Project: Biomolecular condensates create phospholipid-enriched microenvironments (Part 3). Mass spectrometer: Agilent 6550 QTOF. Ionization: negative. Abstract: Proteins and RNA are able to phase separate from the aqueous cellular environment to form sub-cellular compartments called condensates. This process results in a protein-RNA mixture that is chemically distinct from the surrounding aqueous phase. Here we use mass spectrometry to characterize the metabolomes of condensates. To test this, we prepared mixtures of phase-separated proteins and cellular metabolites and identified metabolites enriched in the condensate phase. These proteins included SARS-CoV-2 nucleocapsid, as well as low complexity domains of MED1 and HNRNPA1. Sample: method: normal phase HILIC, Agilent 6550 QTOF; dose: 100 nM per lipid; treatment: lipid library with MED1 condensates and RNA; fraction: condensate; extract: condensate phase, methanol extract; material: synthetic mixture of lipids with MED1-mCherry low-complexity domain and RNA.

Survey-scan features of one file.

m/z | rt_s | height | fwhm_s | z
247.998 | 1141 | 3.9e3 | 5 | -
1034.991 | 1142 | 3.1e4 | 139 | -
237.113 | 1142 | 2.3e4 | 46 | -
275.165 | 1142 | 1.8e4 | 123 | -
156.029 | 1142 | 1.3e4 | 43 | -
257.139 | 1142 | 1.1e4 | 27 | -
293.891 | 1142 | 1.1e4 | 26 | -
170.018 | 1142 | 9.2e3 | 106 | -
265.180 | 1142 | 8.0e3 | 54 | -
269.100 | 1142 | 6.1e3 | 6 | -
138.020 | 1142 | 4.1e3 | 6 | -
157.001 | 1143 | 2.0e4 | 124 | -
227.129 | 1143 | 1.1e4 | 110 | -
256.236 | 1143 | 7.8e3 | 50 | -
75.008 | 1143 | 7.8e3 | 20 | -
159.066 | 1143 | 7.7e3 | 29 | -
235.005 | 1143 | 6.5e3 | 22 | -
234.979 | 1143 | 5.2e3 | 21 | -
352.858 | 1143 | 4.6e3 | 14 | -
151.077 | 1143 | 4.4e3 | 7 | -
281.070 | 1144 | 8.1e3 | 20 | -
197.081 | 1144 | 7.7e3 | 37 | -
417.072 | 1144 | 6.5e3 | 15 | -
139.995 | 1144 | 6.1e3 | 22 | -
269.103 | 1144 | 5.9e3 | 14 | -
347.066 | 1144 | 5.3e3 | 17 | -
343.003 | 1144 | 4.8e3 | 7 | -
170.083 | 1144 | 1.3e4 | 17 | -
326.991 | 1144 | 7.1e3 | 7 | -
468.014 | 1146 | 1.2e4 | 19 | -
247.170 | 1146 | 1.1e4 | 93 | -
317.043 | 1146 | 1.0e4 | 15 | -
174.041 | 1146 | 9.3e3 | 14 | -
120.976 | 1146 | 9.2e3 | 106 | -
161.020 | 1146 | 7.6e3 | 18 | -
127.076 | 1146 | 3.3e4 | 44 | -
277.181 | 1146 | 3.2e4 | 180 | -
167.020 | 1146 | 1.2e4 | 83 | -
231.175 | 1146 | 1.1e4 | 18 | -
272.088 | 1146 | 1.1e4 | 16 | -
328.084 | 1146 | 9.7e3 | 107 | -
42.999 | 1148 | 1.7e4 | 120 | -
346.000 | 1148 | 1.4e4 | 17 | -
137.992 | 1148 | 1.4e4 | 116 | -
226.990 | 1148 | 1.2e4 | 114 | -
279.196 | 1148 | 1.0e4 | 57 | -
306.962 | 1148 | 8.1e3 | 33 | -
234.158 | 1148 | 3.0e4 | 168 | -
307.191 | 1148 | 2.7e4 | 91 | -
453.998 | 1148 | 2.7e4 | 41 | -
153.056 | 1148 | 1.6e4 | 35 | -
227.092 | 1148 | 1.4e4 | 24 | -
342.000 | 1149 | 3.5e4 | 69 | -
314.068 | 1149 | 3.0e4 | 169 | -
340.000 | 1149 | 2.7e4 | 45 | -
225.143 | 1149 | 1.2e4 | 113 | -
324.190 | 1150 | 1.6e4 | 60 | -
304.115 | 1150 | 1.4e4 | 20 | -
325.168 | 1151 | 1.6e4 | 30 | -
265.144 | 1151 | 1.3e4 | 116 | -
294.179 | 1152 | 3.4e4 | 59 | -
156.003 | 1152 | 2.6e4 | 172 | -
419.174 | 1152 | 1.6e4 | 29 | -
88.988 | 1153 | 1.6e4 | 15 | -
257.925 | 1153 | 1.4e4 | 13 | -
307.154 | 1155 | 1.6e4 | 40 | -
215.067 | 1157 | 1.9e4 | 33 | -
308.107 | 1161 | 1.8e4 | 21 | -
145.540 | 1174 | 3.2e4 | 95 | -
261.073 | 1174 | 2.0e4 | 39 | -
307.191 | 1189 | 2.3e4 | 13 | -
289.276 | 1195 | 3.4e4 | 11 | -
233.924 | 1199 | 2.3e4 | 14 | -
123.013 | 1206 | 2.1e4 | 14 | -
342.000 | 1214 | 2.2e4 | 10 | -
174.955 | 1214 | 2.2e4 | 14 | -
288.950 | 1221 | 2.6e4 | 83 | -
156.003 | 1227 | 2.3e4 | 23 | -
342.000 | 1228 | 2.2e4 | 6 | -
351.050 | 1237 | 3.5e4 | 166 | -
174.955 | 1246 | 2.2e4 | 18 | -
369.060 | 1248 | 2.6e4 | 100 | -
242.985 | 1248 | 2.2e4 | 27 | -
473.034 | 1252 | 2.3e4 | 69 | -
288.950 | 1252 | 2.2e4 | 47 | -
340.001 | 1257 | 2.1e4 | 7 | -
156.003 | 1258 | 2.1e4 | 15 | -
207.139 | 1258 | 2.0e4 | 7 | -
356.007 | 1281 | 2.6e4 | 88 | -
289.271 | 1282 | 3.0e4 | 11 | -
277.181 | 1282 | 2.3e4 | 7 | -
123.013 | 1293 | 1.9e4 | 6 | -
405.158 | 1295 | 1.7e4 | 8 | -
473.034 | 1303 | 1.7e4 | 9 | -
123.013 | 1303 | 1.7e4 | 5 | -
288.950 | 1315 | 1.7e4 | 11 | -
345.999 | 1323 | 3.7e4 | 172 | -
666.831 | 1330 | 1.7e4 | 4 | -
1034.991 | 1342 | 1.7e4 | 44 | -
187.974 | 1352 | 1.6e4 | 48 | -
136.991 | 1352 | 1.4e4 | 23 | -
123.012 | 1355 | 1.8e4 | 85 | -
275.165 | 1355 | 1.3e4 | 23 | -
289.951 | 1356 | 1.2e4 | 16 | -
212.971 | 1357 | 3.2e4 | 396 | -
605.859 | 1361 | 1.2e4 | 8 | -
157.001 | 1362 | 1.3e4 | 17 | -
137.992 | 1362 | 1.2e4 | 4 | -
198.955 | 1364 | 3.0e4 | 375 | -
694.826 | 1364 | 1.2e4 | 10 | -
361.898 | 1367 | 1.7e4 | 45 | -
353.910 | 1367 | 1.3e4 | 17 | -
285.960 | 1367 | 1.2e4 | 9 | -
293.891 | 1368 | 2.1e4 | 102 | -
275.935 | 1368 | 1.6e4 | 49 | -
127.076 | 1368 | 1.1e4 | 8 | -
273.937 | 1369 | 3.1e4 | 151 | -
560.863 | 1369 | 1.1e4 | 8 | -
453.998 | 1370 | 2.9e4 | 150 | -
362.895 | 1371 | 3.2e4 | 127 | -
247.940 | 1371 | 1.8e4 | 62 | -
324.190 | 1371 | 1.2e4 | 11 | -
589.853 | 1372 | 3.6e4 | 125 | -
232.979 | 1372 | 1.8e4 | 97 | -
795.804 | 1372 | 1.5e4 | 34 | -
363.933 | 1373 | 2.1e4 | 70 | -
396.866 | 1374 | 2.9e4 | 125 | -
233.925 | 1375 | 3.7e4 | 210 | -
442.871 | 1375 | 2.7e4 | 98 | -
274.934 | 1375 | 2.6e4 | 125 | -
590.852 | 1375 | 2.4e4 | 70 | -
312.902 | 1375 | 1.5e4 | 31 | -
543.850 | 1376 | 2.8e4 | 97 | -
545.847 | 1376 | 1.8e4 | 57 | -
248.938 | 1376 | 1.6e4 | 41 | -
376.909 | 1376 | 1.4e4 | 34 | -
286.954 | 1377 | 3.8e4 | 215 | -
271.940 | 1377 | 3.5e4 | 182 | -
260.956 | 1377 | 2.3e4 | 108 | -
285.989 | 1377 | 2.2e4 | 35 | -
666.831 | 1377 | 2.2e4 | 64 | -
424.912 | 1377 | 2.2e4 | 69 | -
601.871 | 1377 | 1.8e4 | 34 | -
408.937 | 1378 | 3.4e4 | 119 | -
692.828 | 1378 | 3.2e4 | 112 | 1
691.830 | 1378 | 2.9e4 | 97 | -
234.923 | 1379 | 3.1e4 | 168 | -
586.859 | 1379 | 2.3e4 | 75 | -
648.822 | 1379 | 1.9e4 | 57 | -
453.892 | 1379 | 1.8e4 | 51 | -
341.002 | 1379 | 1.3e4 | 19 | -
482.886 | 1380 | 3.5e4 | 113 | -
602.868 | 1380 | 2.0e4 | 55 | -
290.948 | 1381 | 3.2e4 | 195 | -
405.158 | 1381 | 3.0e4 | 160 | -
378.913 | 1381 | 2.4e4 | 88 | -
561.860 | 1381 | 2.4e4 | 75 | -
665.834 | 1381 | 1.9e4 | 53 | -
407.940 | 1381 | 1.6e4 | 37 | -
647.825 | 1381 | 1.5e4 | 34 | -
497.898 | 1382 | 3.2e4 | 113 | -
383.904 | 1382 | 1.4e4 | 30 | -
330.959 | 1382 | 1.3e4 | 23 | -
562.857 | 1383 | 3.4e4 | 138 | 1
455.888 | 1383 | 1.5e4 | 25 | -
274.076 | 1383 | 1.4e4 | 38 | -
406.902 | 1384 | 1.9e4 | 46 | -
311.902 | 1384 | 1.5e4 | 40 | -
366.927 | 1384 | 1.5e4 | 38 | -
301.932 | 1385 | 3.2e4 | 128 | -
294.890 | 1385 | 1.7e4 | 60 | -
320.118 | 1387 | 2.6e4 | 139 | -
500.887 | 1387 | 1.5e4 | 32 | -
315.948 | 1388 | 2.3e4 | 131 | -
365.930 | 1389 | 2.3e4 | 91 | -
381.977 | 1389 | 1.6e4 | 26 | -
121.031 | 1393 | 1.6e4 | 45 | -
285.987 | 1396 | 2.5e4 | 117 | -
303.928 | 1396 | 2.0e4 | 94 | -
330.919 | 1397 | 2.2e4 | 101 | -
486.053 | 1398 | 1.8e4 | 66 | -
313.055 | 1399 | 1.9e4 | 26 | -
488.052 | 1405 | 1.7e4 | 77 | -
303.188 | 1410 | 2.4e4 | 15 | -
308.107 | 1417 | 3.5e4 | 131 | -
303.185 | 1426 | 2.5e4 | 16 | -
261.109 | 1428 | 2.9e4 | 126 | -
156.003 | 1428 | 2.4e4 | 237 | -
123.012 | 1428 | 1.9e4 | 74 | -
233.080 | 1430 | 3.4e4 | 137 | -
330.919 | 1435 | 1.6e4 | 11 | -
76.970 | 1437 | 1.7e4 | 69 | -
387.024 | 1446 | 1.6e4 | 51 | -
145.039 | 1461 | 2.2e4 | 77 | -
289.268 | 1464 | 1.5e4 | 7 | -
119.035 | 1464 | 1.4e4 | 10 | -
137.992 | 1466 | 1.7e4 | 101 | -
136.992 | 1470 | 1.4e4 | 9 | -
262.069 | 1471 | 2.3e4 | 105 | -
247.094 | 1474 | 3.4e4 | 102 | -
